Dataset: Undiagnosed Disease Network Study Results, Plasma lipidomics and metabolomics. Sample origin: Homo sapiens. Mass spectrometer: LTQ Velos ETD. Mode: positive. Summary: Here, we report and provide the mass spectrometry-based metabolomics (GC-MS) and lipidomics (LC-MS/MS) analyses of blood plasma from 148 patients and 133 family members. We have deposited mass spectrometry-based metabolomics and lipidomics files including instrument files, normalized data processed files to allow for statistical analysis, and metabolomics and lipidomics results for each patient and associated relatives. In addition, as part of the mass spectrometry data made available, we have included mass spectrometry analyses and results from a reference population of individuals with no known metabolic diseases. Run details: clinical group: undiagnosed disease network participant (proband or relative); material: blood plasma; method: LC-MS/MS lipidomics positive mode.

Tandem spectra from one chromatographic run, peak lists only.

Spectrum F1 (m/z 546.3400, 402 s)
m/z 184.0381;266 185.0532;78 186.0449;21 526.5106;24 527.3232;1000 528.2905;476 529.3194;31.

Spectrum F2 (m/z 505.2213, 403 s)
m/z 104.1069;349 124.9996;173 237.1854;166 385.2740;225 425.2617;222 444.2516;207 445.2166;310 445.2665;1000 446.2311;422 468.3886;203 469.4005;301 486.4001;222 487.2208;187 487.4123;412.

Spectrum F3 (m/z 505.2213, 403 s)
m/z 362.3238;97 363.3875;57 364.3315;92 371.7065;74 375.3142;76 407.1967;265 444.4188;92 445.2289;658 446.1659;125 468.4326;323 469.4402;425 486.4547;667 487.3717;1000 488.3040;151.

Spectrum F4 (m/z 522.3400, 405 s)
m/z 184.0728;312 185.0748;109 186.0699;45 502.6063;34 503.3708;1000 504.3588;670.

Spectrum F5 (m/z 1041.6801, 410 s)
m/z 104.1066;624 105.1099;113 124.9995;24 184.0730;1000 185.0766;176 186.0773;54 258.1097;25 502.3287;78 503.3325;107 504.3347;64 520.3393;388 521.3420;572 522.3448;374.

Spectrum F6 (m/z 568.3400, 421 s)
m/z 104.1066;35 146.9815;696 184.0728;23 363.2888;310 385.2704;156 509.2626;1000 568.3380;272.

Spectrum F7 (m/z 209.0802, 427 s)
m/z 149.0022;1000 167.0197;519 191.0021;873.

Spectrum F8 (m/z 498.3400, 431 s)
m/z 104.1067;46 184.0730;1000 185.0767;409 186.0774;324 480.3346;28 498.3453;36.

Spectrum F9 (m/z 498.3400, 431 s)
m/z 184.0701;1000 185.0513;376 186.0040;188 478.2898;56 479.3428;732 480.3368;789.

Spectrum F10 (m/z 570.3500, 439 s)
m/z 184.0491;173 371.1864;234 510.2626;136 511.2709;65 534.2871;21 552.3317;1000 553.4027;650.

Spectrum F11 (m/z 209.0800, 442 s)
m/z 148.9913;1000 167.0084;491 190.9925;863.

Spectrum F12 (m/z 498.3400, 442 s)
m/z 104.1066;372 105.1099;147 167.9797;31 184.0728;1000 185.0764;426 186.0772;286 315.2787;29 320.6585;23 480.3348;153 498.3459;650.

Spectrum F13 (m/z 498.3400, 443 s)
m/z 104.0893;81 105.1015;35 184.0645;329 185.0631;111 186.0705;34 478.5584;39 479.4032;1000 480.3536;491.

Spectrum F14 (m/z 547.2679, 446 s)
m/z 184.0233;351 185.1085;30 399.3666;76 417.3808;32 433.3453;52 486.2806;40 487.2734;177 488.2933;31 511.4753;43 528.3672;885 529.3787;1000 530.3613;168.

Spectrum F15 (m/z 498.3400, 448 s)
m/z 104.1066;421 105.1099;128 184.0729;1000 185.0765;385 186.0773;216 314.2768;23 479.3314;45 480.3340;94 498.3447;202.

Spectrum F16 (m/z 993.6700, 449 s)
m/z 104.1066;642 105.1098;114 184.0728;1000 185.0765;187 186.0772;68 258.1095;27 478.3286;78 479.3316;114 480.3341;77 496.3393;439 497.3422;645 498.3443;426.

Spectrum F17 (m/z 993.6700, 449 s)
m/z 478.3345;125 479.3290;164 480.3293;93 496.3920;786 497.3531;1000 498.3278;592 510.3713;51 511.3846;77 512.3658;44 599.4567;183 600.4570;371 601.4364;301 934.6783;22.

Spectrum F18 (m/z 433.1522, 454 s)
m/z 159.0710;26 215.1526;113 223.0225;69 245.0187;77 271.2227;104 279.0900;273 321.0104;250 335.1401;829 377.0634;1000 414.3903;33 415.3332;68.

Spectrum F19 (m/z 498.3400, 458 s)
m/z 104.0854;93 105.1059;44 184.0738;360 185.0331;134 186.0527;62 478.5627;69 479.4065;1000 480.3565;975 481.0116;21.

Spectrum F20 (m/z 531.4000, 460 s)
m/z 104.1066;433 105.1099;120 184.0729;1000 185.0765;360 186.0773;222 512.3914;49 513.3944;105 531.4047;237.

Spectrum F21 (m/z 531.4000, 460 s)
m/z 184.0287;288 185.0579;93 186.0721;32 512.3533;1000 513.3377;639.

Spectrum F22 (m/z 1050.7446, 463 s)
m/z 104.1066;604 124.9995;23 184.0729;1000 185.0765;26 258.1095;35 504.3445;99 511.3878;91 522.3550;500 523.3577;79 529.3983;514 530.4011;65.

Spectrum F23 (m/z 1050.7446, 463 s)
m/z 504.3695;155 511.4099;152 522.3780;967 523.3811;22 529.3500;1000 529.9852;24 536.3914;71 543.4329;63 625.4733;326 632.5197;323 991.8362;22.

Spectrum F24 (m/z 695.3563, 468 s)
m/z 184.0768;179 551.5029;70 552.6136;51 616.0469;82 619.4144;57 635.5994;105 637.4171;296 638.5282;78 643.1077;53 656.5261;55 668.3188;56 677.5697;206 678.4595;1000 687.5214;60.

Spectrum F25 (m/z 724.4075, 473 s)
m/z 418.7418;35 441.3644;24 621.2319;78 637.3596;161 638.3134;1000 665.3828;49 667.1810;52 674.4908;27 675.6628;58 687.3952;31 690.6110;25 706.5131;151 707.5076;79 714.3015;79.

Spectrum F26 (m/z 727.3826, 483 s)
m/z 313.1195;56 369.1816;328 557.2047;202 613.2672;840 614.2711;104 669.3300;1000 670.3362;152 727.3904;47.

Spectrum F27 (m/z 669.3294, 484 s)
m/z 181.0261;189 245.0939;81 283.1093;124 313.1200;310 339.1722;32 369.1825;1000 370.1857;129 383.1980;36 501.1442;40 557.2068;520 558.2097;97 613.2688;892 614.2729;201 669.3317;407.

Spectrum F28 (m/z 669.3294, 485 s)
m/z 369.3199;123 557.3126;129 613.2886;1000 614.0898;36.

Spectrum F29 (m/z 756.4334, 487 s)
m/z 110.0586;70 121.8404;66 133.0860;96 135.0886;67 344.9643;64 369.1825;306 449.2205;63 469.1801;60 557.2105;107 594.7767;64 613.2678;847 632.9083;58 669.3314;1000 714.9514;57.

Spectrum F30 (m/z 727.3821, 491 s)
m/z 280.1291;42 286.3038;46 366.9412;37 369.1814;313 438.1836;39 555.4779;38 557.2050;133 599.8126;43 613.2678;783 637.4553;38 669.3310;1000 674.4406;36.

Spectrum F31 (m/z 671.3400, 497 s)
m/z 181.0262;62 283.1079;38 284.1131;35 313.1200;73 314.1234;101 369.1824;255 370.1856;406 371.1881;274 557.2040;42 558.2093;192 559.2110;300 613.2617;46 614.2714;450 615.2745;1000.

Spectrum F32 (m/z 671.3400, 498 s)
m/z 370.2820;40 371.3215;23 556.4868;45 558.2621;40 559.2307;53 613.4559;77 614.3374;216 615.3129;1000 653.5076;89 654.5083;92.

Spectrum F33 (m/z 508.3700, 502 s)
m/z 104.1068;1000 124.9219;23 184.0513;149 307.2975;23 431.2950;81 447.4312;20 449.3268;99 489.4701;35 490.3638;243 491.4171;27.

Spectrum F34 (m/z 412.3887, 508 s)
m/z 124.8659;25 223.0133;20 234.0259;22 279.2384;22 296.0778;24 327.0746;23 328.0803;61 370.1271;54 371.2201;110 376.3179;1000.

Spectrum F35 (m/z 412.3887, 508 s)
m/z 301.1918;196 353.1158;42 354.3310;57 369.1927;21 370.0626;44 371.1960;495 375.3681;27 376.2706;1000 394.1136;174 395.3006;71.

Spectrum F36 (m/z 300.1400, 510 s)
m/z 113.0643;232 159.0784;209 179.1635;56 182.0898;89 194.8663;56 219.1656;153 224.1205;89 226.2652;124 240.1997;279 240.9367;232 255.2319;109 258.9925;198 264.2530;73 282.2874;1000.

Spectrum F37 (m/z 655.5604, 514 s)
m/z 104.9919;110 301.1404;161 301.2106;1000 373.1635;63 374.1913;25 375.1827;283 377.1985;67 573.4139;80.

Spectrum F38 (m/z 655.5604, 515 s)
m/z 210.1451;179 228.1313;434 298.1646;529 301.1399;817 335.3156;122 352.2730;1000 375.1430;717 377.1407;205 410.2764;246 428.3601;182 573.4852;312 579.4521;143 597.4570;253 637.3831;163.

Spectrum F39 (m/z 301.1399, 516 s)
m/z 245.0781;6 301.1435;1000.

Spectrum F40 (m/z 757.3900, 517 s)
m/z 184.0737;51 281.0930;51 301.2107;229 302.2136;33 351.1707;38 399.1921;168 611.2503;67 625.2700;35 649.2933;31 667.3133;122 675.3921;40 681.3295;1000 699.3400;200 757.3983;312.

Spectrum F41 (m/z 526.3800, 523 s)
m/z 104.1066;44 184.0730;1000 185.0766;372 186.0774;281 508.3652;31 526.3760;178.

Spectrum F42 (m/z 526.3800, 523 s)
m/z 184.0401;912 185.0450;375 186.0276;216 327.1813;41 506.4348;38 507.3759;355 508.3489;1000 509.3632;135.

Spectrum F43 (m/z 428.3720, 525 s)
m/z 185.0616;74 186.1909;61 267.3297;168 309.2984;268 315.0480;67 316.2461;154 318.9226;55 341.1061;191 368.6748;76 369.3219;1000 370.2645;54 410.4160;79 411.3817;76 428.3761;664.

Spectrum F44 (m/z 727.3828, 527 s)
m/z 327.2761;788 328.2252;235 424.4625;108 629.0693;88 642.3215;159 645.2720;418 666.5706;106 667.5333;103 668.5815;191 669.3008;1000 691.3338;278 709.4537;376 710.6907;77 716.2536;105.

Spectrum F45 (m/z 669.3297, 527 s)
m/z 181.0259;182 189.0310;33 227.0466;30 245.0937;74 283.1090;124 313.1196;312 339.1714;27 353.1878;29 369.1822;1000 383.1980;35 501.1433;43 557.2061;557 613.2681;912 669.3308;396.

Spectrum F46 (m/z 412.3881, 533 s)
m/z 189.0155;216 219.1707;136 301.1403;1000 327.2263;736.

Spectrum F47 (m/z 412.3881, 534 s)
m/z 289.1025;72 301.0891;1000 325.1435;116 327.2791;922 352.8211;126 354.2411;147 356.0421;99 366.2685;98 370.1406;87 370.9003;76 393.7346;96 394.4545;218 395.2808;419 403.7920;68.

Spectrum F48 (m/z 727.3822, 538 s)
m/z 184.1527;43 327.2181;1000 328.3404;169 329.2127;62 547.5541;77 651.2513;45 667.3428;260 668.6086;185 669.4105;511 689.3114;41 691.7072;60 709.4057;298 710.5445;85 718.1546;81.

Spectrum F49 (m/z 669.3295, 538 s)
m/z 181.0257;179 195.0414;199 227.0468;26 245.0932;78 283.1089;98 313.1194;293 339.1720;27 353.1877;26 369.1819;968 383.1964;31 501.1425;41 557.2053;589 613.2673;1000 669.3292;417.

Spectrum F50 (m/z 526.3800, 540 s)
m/z 104.1066;412 105.1099;124 184.0729;1000 185.0765;335 186.0772;194 507.3631;56 508.3652;101 526.3758;220.

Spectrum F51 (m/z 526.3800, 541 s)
m/z 184.0639;239 185.0565;80 507.3746;1000 508.3496;383.

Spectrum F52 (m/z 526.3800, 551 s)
m/z 104.1065;474 105.1098;143 106.1104;29 184.0729;1000 185.0765;369 186.0773;288 343.3090;30 508.3652;121 526.3760;329.

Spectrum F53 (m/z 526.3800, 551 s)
m/z 184.0794;191 185.0592;78 186.1222;37 506.4062;31 507.4559;269 508.3893;1000 509.3766;41.

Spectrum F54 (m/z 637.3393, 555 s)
m/z 165.0309;144 229.0986;25 239.0833;20 241.0622;66 297.1246;123 353.1872;1000 393.0858;28 525.1529;28 525.2198;238 581.2818;954 637.3408;969.

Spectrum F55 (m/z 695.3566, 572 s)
m/z 310.3568;54 575.5097;72 613.2166;107 619.3143;71 621.5613;59 633.3607;50 635.2667;277 637.5015;1000 651.3046;49 676.9262;61 677.6133;141 678.4752;129 686.2085;55 687.1137;69.

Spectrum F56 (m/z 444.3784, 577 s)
m/z 121.1043;664 244.0092;740 262.9549;845 263.0714;764 270.1694;695 300.1421;1000.

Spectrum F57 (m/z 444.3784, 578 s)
m/z 193.0937;122 222.2812;108 314.1943;108 331.3757;113 362.8623;212 370.2271;136 384.2931;101 386.1545;168 387.0645;133 402.0118;154 416.4647;104 426.3278;1000 427.3463;691 436.1123;147.

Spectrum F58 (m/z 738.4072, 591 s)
m/z 191.1427;18 213.1247;114 530.2617;9 532.2772;6 548.2722;208 723.3848;6 738.4064;1000.

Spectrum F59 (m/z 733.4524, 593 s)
m/z 548.3525;117 613.3312;113 635.4404;129 651.3964;545 673.3657;495 675.4001;396 676.4167;109 688.3016;1000 697.7515;230 698.4394;177 715.5543;497 716.5461;911 717.2098;363 725.0789;359.

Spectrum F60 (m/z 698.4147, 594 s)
m/z 191.1006;41 452.2070;175 508.2484;332 586.2779;92 638.2063;20 641.4973;45 642.3838;1000 680.5826;29 681.5171;65.

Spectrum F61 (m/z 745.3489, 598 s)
m/z 184.0670;72 313.3585;32 353.2140;24 357.3739;24 503.2735;30 663.0295;39 683.4861;33 685.2321;167 686.7150;96 687.3328;838 687.9905;21 726.5363;55 727.6161;1000 728.6283;434.

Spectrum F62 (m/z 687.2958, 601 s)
m/z 198.9917;187 239.0465;23 331.0851;228 387.1478;647 519.1085;144 575.1708;774 631.2328;1000 687.2951;221.

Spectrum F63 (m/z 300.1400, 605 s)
m/z 149.0677;76 193.0878;139 199.0884;84 223.0359;143 238.8065;146 240.0928;338 240.9373;147 243.1175;113 258.2592;342 259.0058;370 277.0908;74 282.2839;635 283.2391;1000 283.9194;84.

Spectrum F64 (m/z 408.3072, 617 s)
m/z 220.2064;143 221.1815;806 222.2272;254 245.1617;141 249.2291;411 250.1943;754 266.1918;781 294.2291;142 296.2020;115 348.4099;314 350.3722;149 362.3109;1000 390.3357;428 391.2635;449.

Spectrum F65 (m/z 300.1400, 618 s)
m/z 126.1079;21 177.9186;18 198.0969;11 226.1168;66 240.1601;111 244.1861;29 244.9718;44 257.1463;20 257.8206;20 264.2547;46 282.2422;154 283.2398;164 284.1563;18 300.1444;1000.

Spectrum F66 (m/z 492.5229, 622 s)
m/z 114.9797;44 132.0064;159 132.9904;23 156.0064;116 173.0329;1000 434.4705;124 492.5238;31.

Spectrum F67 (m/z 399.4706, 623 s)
m/z 129.0250;88 199.0324;141 255.1616;449 273.2649;108 296.2725;130 299.2172;1000 301.2337;41 311.3004;465 339.1883;65 341.4212;40 343.1330;94 376.3750;97 381.3073;359 382.4126;71.

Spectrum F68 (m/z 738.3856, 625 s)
m/z 229.1399;21 548.1710;724 548.9454;18 678.3326;27 679.4657;29 719.7272;18 720.5721;29 721.5462;44 738.3877;1000.

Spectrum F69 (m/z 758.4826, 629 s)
m/z 147.0648;63 149.0448;58 154.8748;47 184.0729;1000 221.0836;109 225.0439;61 269.9370;56 281.0508;258 283.2633;76 331.9217;58 341.0168;173 355.0677;101 415.0356;112 699.9161;58.

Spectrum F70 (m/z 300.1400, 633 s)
m/z 97.1189;82 99.1129;66 121.0797;69 145.1588;66 146.0763;120 200.0095;53 240.0187;482 259.0416;166 283.2400;1000 283.8661;33.

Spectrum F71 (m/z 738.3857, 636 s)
m/z 307.3401;139 356.2166;158 455.2502;101 465.4893;186 548.2628;1000 549.6680;116 640.5458;102 656.2115;200 677.3749;122 678.4581;226 680.3483;339 681.2593;110 720.5825;784 721.5062;718.

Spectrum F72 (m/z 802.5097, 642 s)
m/z 629.7559;158 717.5814;307 720.3094;543 721.4250;543 742.5298;606 743.5032;531 744.5680;717 745.3646;365 757.3583;207 758.2789;236 767.5383;165 783.5821;203 784.5023;675 785.5063;1000.

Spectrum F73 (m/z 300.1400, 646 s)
m/z 83.0895;405 100.1127;169 109.0713;232 144.0311;208 166.1633;316 168.2048;487 188.1673;257 203.2442;347 205.2266;231 240.0999;251 240.9214;199 242.0117;531 258.9918;357 283.2346;1000.

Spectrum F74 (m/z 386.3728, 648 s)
m/z 256.2599;228 259.2144;195 302.2114;148 312.2255;95 325.3672;123 325.9791;232 326.9972;182 329.0170;113 330.1210;95 331.2379;176 351.3653;122 365.3098;86 368.2872;1000 369.3267;843.

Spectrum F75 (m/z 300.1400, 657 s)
m/z 152.1946;229 157.0878;285 203.2366;281 240.0574;371 241.1304;297 242.2272;184 243.2791;162 245.0278;206 254.1110;147 257.2751;177 259.1487;985 282.2864;1000 283.2591;867 283.9515;112.

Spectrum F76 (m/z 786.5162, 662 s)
m/z 164.9197;70 184.0729;1000 219.1734;165 274.8349;35 309.2762;78 310.2833;50 311.2928;120 334.0795;46 350.1693;210 581.1487;37 619.4036;45 620.4085;43 656.8290;39 712.0830;43.

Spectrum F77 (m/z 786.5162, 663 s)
m/z 184.1576;124 350.1847;522 568.3182;1000 610.4608;105 701.4019;257 704.3370;114 705.2852;130 725.4799;122 726.4800;138 727.3920;236 728.2748;158 728.9240;161 768.4001;283 769.5040;353.

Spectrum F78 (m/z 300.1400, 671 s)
m/z 124.0230;92 172.0217;37 176.1823;130 219.2266;46 226.2505;173 233.2654;67 240.1534;118 241.9868;52 255.2712;132 257.1406;89 259.0132;307 264.3035;44 276.9514;125 283.2787;1000.

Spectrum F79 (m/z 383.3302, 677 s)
m/z 157.1795;60 175.1551;31 239.2197;47 247.3122;77 253.2236;52 271.2487;33 309.2805;30 323.2848;70 325.1838;60 327.2388;37 341.1228;31 365.3033;468 366.3052;90 383.3291;1000.

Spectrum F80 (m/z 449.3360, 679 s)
m/z 193.2097;172 289.2794;115 290.2377;148 291.2415;249 308.8891;175 325.3839;145 364.8989;103 367.0556;161 389.2934;201 391.2139;150 431.3461;1000 432.4561;193 433.2616;179 449.3404;755.

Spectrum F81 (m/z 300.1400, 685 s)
m/z 93.1189;234 113.1174;124 199.2054;292 210.1269;196 213.9406;159 240.1443;903 241.0093;136 249.1453;123 254.0906;153 256.0779;129 259.1863;340 277.0400;327 282.2528;338 283.3329;1000.

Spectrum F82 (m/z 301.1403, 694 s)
m/z 300.9938;9 301.0601;5 301.0900;6 301.1443;1000 301.2022;6 301.2176;5 301.2471;6 301.2643;5.

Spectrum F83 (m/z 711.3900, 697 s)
m/z 133.0856;110 164.9203;33 177.1108;35 323.1769;28 329.2409;39 353.1876;90 383.1956;44 391.1048;95 417.1589;40 447.1687;480 458.2363;32 626.4182;104 653.3355;1000 654.3369;88.

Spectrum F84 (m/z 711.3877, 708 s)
m/z 454.3042;79 457.1650;373 458.2389;165 459.2658;89 625.4726;159 626.3572;126 651.2339;196 652.3325;108 653.3510;1000 667.6506;84 692.7021;168 693.4267;133 694.3524;72 702.9014;94.

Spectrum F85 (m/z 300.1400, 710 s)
m/z 71.9850;57 96.9017;73 100.0158;34 157.2033;90 168.0894;259 217.7771;42 240.1013;1000 250.0612;89 254.1734;39 259.1629;117 265.0005;96 276.9382;33 282.0553;173 283.1707;441.

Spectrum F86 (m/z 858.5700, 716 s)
m/z 523.0549;352 640.1773;164 771.0755;200 773.0508;337 776.2060;401 777.2145;424 798.5036;444 799.6918;281 800.4479;417 802.3434;341 822.4818;447 826.9579;367 840.5692;1000 841.4097;289.

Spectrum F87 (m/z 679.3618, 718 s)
m/z 389.4538;50 597.1456;51 598.1282;45 616.6940;44 619.2258;131 620.3836;69 621.3359;431 622.0261;54 643.3962;75 649.2957;52 661.4814;525 662.4547;1000 663.5078;116 670.5278;48.

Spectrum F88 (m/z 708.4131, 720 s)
m/z 183.9558;112 518.4874;42 578.4535;43 589.7175;45 616.0056;74 621.4029;391 622.3276;1000 623.2238;50 626.2643;38 648.4492;71 678.1199;70 689.5971;40 690.4595;167 691.5499;258.

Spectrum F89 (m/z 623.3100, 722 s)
m/z 147.1167;71 148.1201;36 239.0466;28 244.9973;67 295.1091;30 296.1119;32 321.0282;31 377.0912;66 378.0942;60 433.1538;379 434.1568;594 435.1593;115 566.2502;25 623.3163;1000.

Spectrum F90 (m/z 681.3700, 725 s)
m/z 353.3724;65 371.2375;37 469.9192;41 500.6711;102 518.4315;57 583.3384;54 621.4637;272 622.4228;1000 623.6368;82 624.4352;36 625.3559;50 639.3915;249 663.5605;116 673.1114;302.

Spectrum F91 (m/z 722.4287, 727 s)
m/z 184.1323;57 291.0669;80 579.4631;75 621.4215;112 640.4778;89 661.5498;51 663.4438;66 678.0295;61 679.1627;83 681.2776;69 703.5421;101 704.8766;267 705.6234;1000 722.4322;726.
